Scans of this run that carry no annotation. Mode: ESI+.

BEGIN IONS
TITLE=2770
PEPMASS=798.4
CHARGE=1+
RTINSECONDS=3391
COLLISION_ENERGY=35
343.3 4
456.3 2
597.5 2
651.6 2
669.5 100
726.6 3
753.6 3
770.5 28
779.8 2
780.6 8
781.6 12
END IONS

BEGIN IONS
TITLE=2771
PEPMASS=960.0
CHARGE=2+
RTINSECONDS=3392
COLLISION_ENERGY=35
636.5 46
765.5 88
768.1 48
825.1 47
874.6 36
893.5 75
917.0 44
938.3 69
939.2 61
945.3 97
1006.6 62
1026.7 39
1135.8 48
1236.8 100
1237.8 51
1346.8 38
1347.8 59
1364.8 97
1365.9 46
1463.9 85
1534.9 52
1535.9 38
END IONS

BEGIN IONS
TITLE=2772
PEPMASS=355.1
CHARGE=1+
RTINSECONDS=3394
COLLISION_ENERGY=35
267.0 100
284.4 7
285.1 14
327.2 5
336.3 3
337.1 4
339.1 4
END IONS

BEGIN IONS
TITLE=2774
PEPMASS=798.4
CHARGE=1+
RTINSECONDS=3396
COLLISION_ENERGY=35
343.3 3
456.2 2
597.5 3
651.5 3
669.5 100
726.5 3
753.6 4
770.5 24
780.3 11
781.4 12
END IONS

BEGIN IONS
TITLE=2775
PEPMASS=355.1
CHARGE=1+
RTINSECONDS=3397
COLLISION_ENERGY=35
267.0 100
284.3 5
285.0 17
327.3 4
336.2 3
337.2 4
339.3 4
END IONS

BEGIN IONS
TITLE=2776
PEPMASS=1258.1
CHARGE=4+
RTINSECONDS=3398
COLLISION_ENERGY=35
657.3 27
1107.6 22
1111.6 22
1185.1 79
1188.3 72
1191.5 32
1195.8 27
1201.6 22
1224.7 23
1239.5 38
1312.3 25
1339.2 23
1361.1 42
1403.9 49
1458.1 100
1513.9 23
1564.3 23
1579.7 43
1618.9 41
1777.9 27
1784.3 23
1858.5 54
END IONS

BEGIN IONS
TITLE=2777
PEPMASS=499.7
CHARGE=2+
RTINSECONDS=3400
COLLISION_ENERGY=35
201.2 8
312.2 13
327.2 11
343.4 17
399.7 7
444.3 23
456.3 10
481.3 27
482.2 45
485.8 15
491.0 100
543.4 15
555.3 8
656.4 7
669.4 35
670.5 7
672.6 11
787.6 19
798.5 46
799.6 8
899.7 8
901.5 11
END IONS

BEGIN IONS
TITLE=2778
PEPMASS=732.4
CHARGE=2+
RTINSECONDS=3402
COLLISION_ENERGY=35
601.3 16
610.0 18
618.3 21
619.2 100
636.4 21
674.3 35
714.0 17
715.0 79
715.9 34
723.7 78
747.5 15
765.5 40
893.6 56
894.5 21
1006.7 47
1119.4 16
1135.7 18
1218.6 26
1236.7 56
1237.8 30
1317.8 33
1318.9 18
END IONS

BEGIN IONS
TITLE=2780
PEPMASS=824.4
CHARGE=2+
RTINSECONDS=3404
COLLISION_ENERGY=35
636.4 37
642.4 20
648.4 19
674.0 28
674.7 49
723.6 27
732.8 100
747.4 25
765.5 64
766.6 22
768.2 38
893.6 67
1006.6 74
1007.7 18
1012.7 25
1135.7 42
1236.7 68
1237.7 26
1402.8 35
1403.7 21
1502.0 36
1502.9 21
END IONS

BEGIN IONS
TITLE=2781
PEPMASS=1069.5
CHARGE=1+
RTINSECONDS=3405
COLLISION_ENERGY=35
669.5 28
780.6 3
798.6 5
940.7 4
954.6 5
980.6 7
981.8 2
997.6 14
998.7 14
1007.7 3
1023.7 5
1025.1 11
1025.8 51
1039.7 2
1041.7 100
1051.0 5
1051.6 50
1052.8 11
END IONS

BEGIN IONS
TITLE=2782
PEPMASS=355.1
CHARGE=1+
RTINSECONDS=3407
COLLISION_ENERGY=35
267.0 100
269.1 2
284.5 5
285.1 14
327.2 5
336.3 3
337.1 4
339.2 4
END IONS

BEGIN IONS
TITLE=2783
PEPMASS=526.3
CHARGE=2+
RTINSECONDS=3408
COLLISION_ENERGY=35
343.3 44
414.3 48
456.3 18
467.0 26
467.9 25
476.9 31
481.7 36
490.8 37
497.3 83
503.5 29
505.5 16
507.3 40
508.2 66
509.2 47
512.4 39
517.3 100
555.5 24
638.4 18
840.5 19
869.6 29
934.5 16
952.6 80
END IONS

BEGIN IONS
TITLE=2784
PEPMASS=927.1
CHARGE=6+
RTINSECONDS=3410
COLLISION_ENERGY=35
519.5 23
826.9 28
827.6 32
862.0 20
882.5 26
894.4 83
895.1 31
896.4 19
899.1 25
900.3 23
904.2 34
909.4 27
1037.7 100
1038.6 33
1064.1 34
1065.0 40
1148.2 21
1153.8 44
1154.8 69
1192.1 51
1193.0 21
1198.2 40
END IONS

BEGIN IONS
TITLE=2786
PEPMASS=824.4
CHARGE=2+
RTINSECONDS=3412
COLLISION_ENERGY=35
636.4 38
648.5 29
674.0 52
674.6 60
683.1 32
723.4 23
732.5 100
733.2 45
737.5 22
747.4 25
764.9 23
765.6 72
768.2 29
893.5 79
1006.7 72
1135.7 51
1218.7 25
1236.7 95
1237.8 29
1402.8 55
1501.9 31
1502.7 21
END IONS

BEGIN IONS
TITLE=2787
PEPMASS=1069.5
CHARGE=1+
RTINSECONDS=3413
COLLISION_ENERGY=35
554.1 2
669.5 29
780.5 3
798.5 6
940.6 3
954.6 6
970.7 2
980.5 7
997.7 19
998.8 15
1006.8 3
1011.6 3
1023.7 8
1025.1 13
1025.7 53
1034.6 2
1041.7 100
1051.6 51
1052.7 10
END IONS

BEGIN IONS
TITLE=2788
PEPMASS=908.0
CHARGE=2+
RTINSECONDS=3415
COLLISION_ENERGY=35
454.4 20
636.3 22
674.2 23
732.7 36
760.4 27
761.3 24
765.6 37
768.3 23
778.3 22
824.7 47
890.8 23
891.6 25
893.7 32
1006.7 38
1037.7 60
1038.7 100
1039.7 31
1135.7 24
1236.7 62
1347.8 22
1364.9 43
1464.0 26
END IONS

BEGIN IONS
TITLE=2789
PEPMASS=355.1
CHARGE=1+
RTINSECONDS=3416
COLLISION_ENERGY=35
267.0 100
269.0 2
284.2 5
285.0 14
327.3 4
336.3 2
337.1 3
339.1 4
END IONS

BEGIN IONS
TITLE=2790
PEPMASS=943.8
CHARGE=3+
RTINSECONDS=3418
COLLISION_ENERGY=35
585.1 7
641.7 7
669.4 10
779.6 5
781.6 5
797.6 12
798.6 6
909.6 6
917.7 7
923.1 9
923.8 100
1069.7 6
1082.4 10
1083.4 6
1091.6 8
1168.7 8
1246.0 5
1281.8 7
1344.7 5
1352.8 7
1451.9 10
1453.0 5
END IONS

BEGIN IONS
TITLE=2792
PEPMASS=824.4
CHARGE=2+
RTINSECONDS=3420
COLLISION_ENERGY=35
624.5 28
636.6 47
648.3 29
674.2 89
683.1 41
732.4 98
733.2 61
737.5 29
747.5 29
761.5 23
765.4 96
768.2 43
893.6 84
1006.6 99
1007.7 23
1012.7 22
1135.7 71
1236.8 100
1237.8 39
1402.8 51
1501.8 40
1502.8 23
END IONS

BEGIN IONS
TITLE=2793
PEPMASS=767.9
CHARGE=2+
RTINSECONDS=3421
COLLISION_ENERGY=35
511.3 11
619.1 19
624.4 15
636.5 32
665.2 14
674.5 100
683.3 35
747.3 22
748.9 18
749.8 22
750.8 11
759.3 21
893.6 42
894.7 13
1006.6 53
1007.6 15
1136.0 14
1190.7 15
1236.8 30
1237.9 11
1289.7 22
1388.7 23
END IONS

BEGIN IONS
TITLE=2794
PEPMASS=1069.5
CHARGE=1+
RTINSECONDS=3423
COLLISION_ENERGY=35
343.1 3
597.5 3
651.4 2
669.4 30
780.5 3
798.6 4
940.7 3
954.6 6
964.7 2
970.6 3
980.6 8
981.5 2
997.6 18
998.7 14
1023.6 4
1025.6 63
1041.8 100
1051.7 59
1052.8 12
END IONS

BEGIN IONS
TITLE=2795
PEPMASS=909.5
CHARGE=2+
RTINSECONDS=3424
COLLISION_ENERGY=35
636.5 34
674.7 30
732.7 39
761.5 32
765.5 54
768.0 40
794.6 25
824.8 70
892.4 32
893.6 53
1006.7 56
1007.8 24
1038.6 57
1039.7 38
1135.7 37
1182.7 37
1236.8 100
1237.8 38
1347.8 45
1364.9 67
1365.9 31
1463.8 36
END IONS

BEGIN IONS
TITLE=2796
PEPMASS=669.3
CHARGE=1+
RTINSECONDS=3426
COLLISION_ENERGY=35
327.3 16
343.3 31
368.3 8
458.4 5
466.2 20
485.5 6
553.4 6
554.5 16
567.5 6
571.6 15
597.5 100
610.5 5
624.3 10
634.3 7
635.4 7
639.3 9
641.5 12
646.9 7
647.5 5
650.7 16
651.6 21
652.6 30
END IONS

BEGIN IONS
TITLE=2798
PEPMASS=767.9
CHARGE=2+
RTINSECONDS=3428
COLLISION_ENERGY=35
511.2 20
619.1 38
636.4 41
642.4 22
674.0 83
674.7 100
683.1 40
747.5 43
749.4 40
750.4 25
759.0 28
893.5 97
894.7 24
899.6 27
1006.7 96
1007.8 31
1135.7 38
1190.7 22
1236.7 69
1237.9 25
1289.7 54
1388.8 33
END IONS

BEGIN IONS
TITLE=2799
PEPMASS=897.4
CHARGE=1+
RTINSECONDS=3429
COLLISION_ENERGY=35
669.5 38
770.6 3
798.5 100
852.8 2
869.6 32
879.6 2
880.7 3
END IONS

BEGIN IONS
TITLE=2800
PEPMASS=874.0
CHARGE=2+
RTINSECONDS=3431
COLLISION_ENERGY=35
636.5 22
674.4 39
723.7 15
732.7 64
741.5 19
747.4 18
765.5 56
768.2 100
824.9 22
855.8 20
856.7 19
893.6 19
1006.7 59
1111.8 19
1135.7 37
1218.7 16
1236.8 62
1237.8 17
1347.8 30
1364.8 35
1501.7 20
1600.9 20
END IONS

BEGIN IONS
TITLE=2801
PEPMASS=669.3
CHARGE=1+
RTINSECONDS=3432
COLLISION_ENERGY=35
326.2 5
327.1 14
343.2 30
368.3 7
466.2 21
485.3 6
554.4 12
571.6 16
581.7 6
597.5 100
607.5 5
610.4 5
624.4 6
627.5 5
634.3 5
635.4 7
639.5 9
641.4 13
646.8 6
650.5 10
651.4 17
652.4 26
END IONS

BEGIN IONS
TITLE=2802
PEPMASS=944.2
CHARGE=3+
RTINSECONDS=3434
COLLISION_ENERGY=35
535.5 9
585.2 11
641.7 9
669.5 18
677.0 8
797.6 15
909.5 12
923.1 16
923.7 100
924.4 43
1069.6 9
1082.1 11
1082.9 8
1090.8 10
1091.5 10
1168.7 13
1169.7 11
1281.8 11
1343.8 7
1352.8 13
1452.0 13
1453.0 8
END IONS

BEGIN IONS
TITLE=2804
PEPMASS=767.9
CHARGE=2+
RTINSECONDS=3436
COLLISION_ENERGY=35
619.2 32
624.4 23
636.5 57
648.4 20
665.6 24
674.0 53
674.8 93
682.9 32
747.4 31
749.5 26
750.5 27
759.0 25
893.5 75
899.6 23
1006.7 100
1007.8 21
1135.6 38
1190.6 17
1236.7 49
1289.8 33
1290.8 16
1388.8 40
END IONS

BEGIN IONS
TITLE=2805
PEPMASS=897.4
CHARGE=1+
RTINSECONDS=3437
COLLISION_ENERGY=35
669.4 34
770.7 2
798.5 100
869.6 35
879.6 2
880.6 4
END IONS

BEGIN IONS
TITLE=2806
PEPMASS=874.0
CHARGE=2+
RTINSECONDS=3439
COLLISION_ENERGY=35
636.4 32
674.3 45
732.5 41
733.2 36
759.3 25
765.4 62
766.6 25
768.4 100
825.0 21
856.6 26
893.7 32
1006.7 51
1007.6 28
1111.8 23
1135.7 35
1236.8 73
1237.7 47
1347.8 25
1364.8 40
1365.8 21
1501.9 26
1502.9 24
END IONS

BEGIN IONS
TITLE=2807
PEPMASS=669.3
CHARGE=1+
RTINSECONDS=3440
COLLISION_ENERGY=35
315.3 5
326.2 4
327.3 13
343.3 30
368.3 6
457.4 5
458.3 4
466.3 19
483.3 4
554.5 15
567.4 5
571.5 16
597.4 100
609.4 4
624.4 7
634.4 7
635.4 5
639.5 9
641.5 15
650.6 11
651.6 22
652.4 30
END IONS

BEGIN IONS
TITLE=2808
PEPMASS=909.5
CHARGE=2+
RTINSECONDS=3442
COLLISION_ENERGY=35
636.4 41
674.4 29
732.8 58
761.5 31
765.4 70
768.0 51
768.8 32
824.8 96
893.6 67
894.7 30
1006.7 74
1038.7 53
1039.7 40
1135.8 38
1136.7 31
1236.7 100
1237.8 49
1347.9 49
1364.8 65
1365.9 46
1463.9 40
1464.9 39
END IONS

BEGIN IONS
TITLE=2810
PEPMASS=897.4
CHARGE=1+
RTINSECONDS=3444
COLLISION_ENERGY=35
669.5 34
770.6 2
798.5 100
869.6 36
879.7 2
880.6 3
END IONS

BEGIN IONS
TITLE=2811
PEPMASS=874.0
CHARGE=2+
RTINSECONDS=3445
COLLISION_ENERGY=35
636.6 40
674.5 38
723.6 24
732.7 59
765.4 55
768.0 69
768.6 47
825.1 23
856.6 39
893.5 40
1006.7 62
1007.8 22
1111.8 25
1135.7 40
1136.7 21
1236.7 100
1237.7 47
1347.7 33
1364.7 45
1365.9 23
1501.9 30
1600.9 21
END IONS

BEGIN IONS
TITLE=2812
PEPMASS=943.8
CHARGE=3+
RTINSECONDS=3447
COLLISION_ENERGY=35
584.9 9
669.4 17
677.2 7
779.6 8
797.6 16
909.5 8
917.6 7
923.6 100
1069.8 9
1081.6 8
1082.4 15
1090.6 7
1091.4 10
1125.5 6
1168.7 15
1244.2 7
1245.1 10
1281.8 9
1343.6 10
1352.9 13
1452.0 13
1453.0 7
END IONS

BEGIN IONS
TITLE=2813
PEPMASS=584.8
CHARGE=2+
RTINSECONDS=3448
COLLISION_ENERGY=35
327.2 16
343.3 49
456.1 24
483.3 69
513.3 20
517.4 31
526.3 100
535.3 87
555.3 27
562.0 26
566.2 32
567.1 74
571.0 39
575.8 47
614.5 58
713.5 26
768.8 22
769.7 40
826.4 26
957.7 28
1051.7 27
1069.7 18
END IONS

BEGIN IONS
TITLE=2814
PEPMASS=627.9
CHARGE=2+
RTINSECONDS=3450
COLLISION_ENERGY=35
247.1 31
283.1 10
375.2 57
463.8 19
488.5 16
507.3 19
512.2 12
545.4 16
595.1 16
601.5 23
609.3 31
610.4 38
619.0 34
730.5 26
767.5 25
843.7 11
862.6 32
880.5 55
944.8 21
1008.7 72
1089.7 10
1107.8 100
END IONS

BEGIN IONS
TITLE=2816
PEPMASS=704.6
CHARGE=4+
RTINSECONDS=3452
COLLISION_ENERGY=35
449.4 11
526.6 30
535.5 21
568.6 11
575.9 13
585.1 49
632.7 14
641.0 24
641.7 44
676.9 31
683.2 14
732.7 79
768.1 84
768.7 33
824.8 100
857.6 22
874.3 73
890.7 46
897.5 17
909.8 25
960.4 37
962.2 12
END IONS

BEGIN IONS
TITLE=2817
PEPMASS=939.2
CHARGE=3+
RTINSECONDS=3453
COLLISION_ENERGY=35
585.1 51
669.5 57
765.5 51
893.6 44
1006.7 37
1069.6 47
1074.5 75
1090.7 42
1135.8 35
1168.7 68
1169.8 31
1171.1 40
1237.0 100
1238.0 55
1281.8 46
1282.9 30
1286.0 32
1335.6 32
1352.9 47
1364.8 32
1452.0 59
1453.0 37
END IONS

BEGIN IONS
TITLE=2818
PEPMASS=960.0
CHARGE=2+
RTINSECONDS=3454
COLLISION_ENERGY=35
636.5 33
747.5 25
765.4 60
767.9 26
824.6 49
874.3 34
893.6 56
895.6 44
916.8 77
938.1 80
938.9 93
945.0 77
1006.6 38
1026.8 28
1135.7 62
1236.8 100
1346.8 39
1347.8 63
1364.7 72
1463.9 91
1534.9 35
1673.9 25
END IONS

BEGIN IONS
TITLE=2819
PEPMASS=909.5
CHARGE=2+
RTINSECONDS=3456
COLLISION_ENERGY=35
636.5 21
732.7 27
760.4 19
761.4 29
765.5 46
768.0 26
824.7 62
890.6 20
891.8 17
893.5 48
1006.7 41
1037.7 53
1038.7 100
1039.7 31
1135.6 34
1182.8 21
1236.7 82
1325.8 20
1346.6 18
1347.8 31
1364.9 44
1572.9 22
END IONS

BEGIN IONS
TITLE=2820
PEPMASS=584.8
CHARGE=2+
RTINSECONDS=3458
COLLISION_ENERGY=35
327.1 21
343.2 58
483.4 77
484.4 20
513.5 25
517.3 42
526.3 100
535.2 98
555.3 24
566.5 82
567.4 44
570.9 44
575.9 75
614.4 62
713.5 31
768.8 32
769.5 29
826.4 23
842.7 16
957.7 30
1051.7 37
1069.7 18
END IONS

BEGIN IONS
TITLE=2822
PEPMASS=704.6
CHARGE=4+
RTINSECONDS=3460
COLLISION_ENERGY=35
449.3 11
499.9 11
526.4 20
535.6 26
576.0 17
584.8 32
585.5 11
640.9 12
641.7 40
668.1 11
677.0 30
677.6 11
683.1 14
732.7 73
768.2 100
824.8 81
857.6 19
874.3 70
890.7 34
897.7 9
909.8 21
960.4 36
END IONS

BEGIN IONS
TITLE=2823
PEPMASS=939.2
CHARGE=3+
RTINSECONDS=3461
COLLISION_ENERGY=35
585.1 37
641.6 29
669.5 50
765.5 39
893.6 37
897.6 27
1006.7 37
1069.7 38
1074.9 36
1090.7 27
1091.4 32
1125.6 28
1135.7 27
1168.7 57
1170.8 28
1236.7 100
1237.9 62
1281.8 42
1352.9 48
1364.8 29
1452.0 59
1453.0 27
END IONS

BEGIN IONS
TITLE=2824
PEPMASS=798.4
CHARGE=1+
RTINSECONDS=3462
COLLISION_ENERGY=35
343.2 4
456.2 3
571.5 2
597.6 2
651.4 2
669.4 100
726.5 2
753.6 3
770.6 26
780.0 2
780.6 8
781.5 10
END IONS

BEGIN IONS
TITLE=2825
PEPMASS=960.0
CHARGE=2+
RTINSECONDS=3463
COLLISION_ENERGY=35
636.5 24
765.5 46
767.9 42
824.5 42
874.1 22
893.7 52
895.7 35
916.6 76
917.3 39
938.1 72
938.8 90
939.6 24
945.0 77
1006.5 50
1135.8 42
1236.8 100
1284.0 34
1346.9 34
1347.8 39
1364.7 72
1463.8 69
1535.0 41
END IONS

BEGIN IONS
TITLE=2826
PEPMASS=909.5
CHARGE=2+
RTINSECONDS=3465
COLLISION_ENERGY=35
454.3 25
636.5 37
732.8 47
765.5 71
767.9 46
824.7 78
893.6 60
894.7 27
1006.7 51
1038.7 39
1039.7 30
1135.7 51
1136.7 28
1182.8 26
1236.7 100
1237.7 48
1346.8 29
1347.8 50
1348.9 24
1364.8 65
1365.8 36
1463.9 37
END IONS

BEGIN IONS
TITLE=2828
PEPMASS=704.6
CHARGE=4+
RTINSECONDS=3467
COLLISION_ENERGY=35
449.6 16
526.5 31
535.4 25
575.9 18
584.9 39
632.5 24
640.8 18
641.6 50
668.2 17
676.9 44
683.1 17
732.7 91
768.0 93
768.8 31
824.8 100
857.8 29
874.3 100
890.7 42
897.7 17
909.9 35
960.1 26
960.8 17
END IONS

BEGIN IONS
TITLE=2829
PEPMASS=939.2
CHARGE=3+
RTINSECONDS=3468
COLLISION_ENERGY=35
585.1 69
641.8 40
669.5 75
677.4 39
765.5 60
893.6 54
1006.7 49
1069.7 54
1074.9 64
1091.2 44
1125.5 46
1135.7 45
1168.8 84
1169.8 38
1236.8 100
1237.7 92
1281.8 62
1336.0 47
1352.9 60
1452.0 75
1453.0 50
1463.8 40
END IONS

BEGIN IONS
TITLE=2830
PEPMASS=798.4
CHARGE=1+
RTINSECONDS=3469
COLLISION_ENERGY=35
343.3 4
456.3 2
571.5 2
597.5 3
651.5 3
669.5 100
726.5 2
753.4 5
763.5 2
770.5 28
780.6 9
781.5 11
END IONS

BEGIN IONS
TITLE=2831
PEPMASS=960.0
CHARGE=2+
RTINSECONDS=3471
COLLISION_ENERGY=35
555.4 34
636.4 47
765.4 85
767.9 37
824.8 73
893.5 66
917.7 32
938.5 67
939.3 36
945.3 47
1006.7 66
1026.5 32
1135.8 45
1236.7 100
1237.8 49
1283.9 36
1346.9 42
1347.8 74
1364.9 78
1365.9 34
1463.9 88
1534.9 36
END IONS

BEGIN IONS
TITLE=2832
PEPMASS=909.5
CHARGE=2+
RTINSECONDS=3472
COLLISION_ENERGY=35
636.4 48
765.5 77
768.0 36
768.7 34
824.8 75
891.4 30
893.5 70
1006.7 62
1038.7 28
1039.7 36
1135.7 45
1182.7 27
1236.7 100
1237.8 52
1346.9 32
1347.8 47
1364.8 68
1365.9 27
1463.9 32
1572.9 29
1573.9 26
1671.9 26
END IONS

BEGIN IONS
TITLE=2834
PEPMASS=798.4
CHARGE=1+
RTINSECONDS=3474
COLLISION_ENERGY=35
343.2 4
571.4 2
597.4 3
651.5 2
669.4 100
726.5 3
753.5 4
763.5 2
770.5 27
779.7 2
780.5 9
781.5 10
END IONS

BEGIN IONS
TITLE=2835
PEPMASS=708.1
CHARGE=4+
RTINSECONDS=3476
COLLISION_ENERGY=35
526.5 36
535.4 27
536.1 23
575.8 34
585.2 74
627.0 22
641.6 66
646.6 23
677.5 30
690.6 41
691.5 27
739.9 34
740.8 88
776.3 100
832.1 39
832.9 68
862.9 27
882.1 76
882.9 48
896.1 96
917.6 39
968.3 46
END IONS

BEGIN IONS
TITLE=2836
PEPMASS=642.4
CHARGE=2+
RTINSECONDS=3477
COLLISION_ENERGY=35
343.2 33
456.4 74
479.4 27
555.4 57
576.0 99
582.9 56
583.6 25
585.0 53
592.0 58
623.6 77
624.4 40
626.5 17
627.5 30
632.9 100
727.7 63
728.6 23
825.9 48
826.7 38
827.6 25
875.6 53
939.5 30
1070.8 22
END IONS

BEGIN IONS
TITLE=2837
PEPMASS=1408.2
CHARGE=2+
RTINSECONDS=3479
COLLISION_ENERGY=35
669.5 93
1069.7 37
1090.7 26
1168.7 64
1169.8 30
1236.6 35
1281.9 87
1282.9 27
1335.6 91
1344.6 100
1347.7 32
1352.9 71
1353.9 35
1390.2 34
1391.2 26
1451.9 79
1452.9 42
1534.9 33
1580.0 47
1581.0 28
1810.0 47
1923.2 44
END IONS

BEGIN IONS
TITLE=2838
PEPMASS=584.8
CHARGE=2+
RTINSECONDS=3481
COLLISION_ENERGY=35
327.1 17
343.2 43
442.4 17
456.3 21
483.3 57
513.5 16
517.2 30
526.2 100
535.3 82
555.4 16
566.5 91
567.4 26
570.9 34
576.1 44
614.5 56
713.6 23
769.3 42
826.5 21
842.5 18
957.7 24
1051.6 35
1069.6 21
END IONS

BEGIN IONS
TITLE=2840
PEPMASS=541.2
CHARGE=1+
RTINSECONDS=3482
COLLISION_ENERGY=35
194.1 3
235.2 3
236.1 2
327.3 4
354.3 100
355.3 26
356.4 2
368.3 4
369.5 5
370.3 20
407.3 3
446.3 7
498.4 4
523.3 2
526.4 93
END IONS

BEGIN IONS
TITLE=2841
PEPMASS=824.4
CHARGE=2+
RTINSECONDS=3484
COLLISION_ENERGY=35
636.5 35
674.1 29
674.7 40
723.7 18
732.9 100
765.5 51
766.5 16
768.0 19
807.5 16
815.7 33
893.6 54
894.6 21
1006.6 50
1007.7 23
1012.7 21
1135.7 36
1136.8 19
1236.8 63
1237.8 29
1402.9 35
1501.9 28
1502.9 16
END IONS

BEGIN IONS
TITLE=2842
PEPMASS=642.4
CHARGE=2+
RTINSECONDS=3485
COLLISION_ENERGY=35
327.2 19
343.1 21
456.3 60
555.4 43
556.4 23
575.7 73
583.0 70
584.9 35
591.8 43
623.4 69
624.4 60
626.6 27
627.7 37
632.6 100
727.6 79
728.6 19
825.7 40
826.5 54
875.5 57
939.5 20
955.7 22
1070.7 24
END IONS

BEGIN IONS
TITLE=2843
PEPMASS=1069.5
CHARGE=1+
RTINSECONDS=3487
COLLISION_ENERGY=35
571.5 2
669.4 35
780.4 3
798.4 6
940.6 4
954.6 5
964.7 3
980.6 9
981.8 2
997.7 18
998.6 14
1007.6 3
1011.7 3
1023.6 5
1025.0 10
1025.6 57
1034.6 4
1039.7 4
1041.7 100
1051.6 56
1052.7 12
END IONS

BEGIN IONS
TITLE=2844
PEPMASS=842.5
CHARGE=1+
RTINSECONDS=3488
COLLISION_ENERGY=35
339.0 9
357.2 14
387.4 100
410.1 6
411.3 8
438.4 11
456.2 27
470.3 6
485.5 10
502.4 10
510.0 8
555.4 20
569.3 11
584.5 6
668.3 9
700.4 6
800.6 6
807.6 9
810.2 5
823.5 14
824.6 41
825.6 36
END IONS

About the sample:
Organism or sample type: Homo sapiens
Mass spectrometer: Thermo LTQ XL
Study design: In-gel proteomic characterization of pooled exercise-induced sweat to deepen coverage of the sweat protein content. Pooled sweat was separated on two SDS-PAGE gels with different loading (peptide-based vs protein-based), and gel slices were analysed.
This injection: treatment: exercise on treadmill; material: sweat; fraction: gel slice J; method: gel loaded with 2ug_Protein
Title: The in-gel proteomic characterization of exercise-induced sweat - (part III)
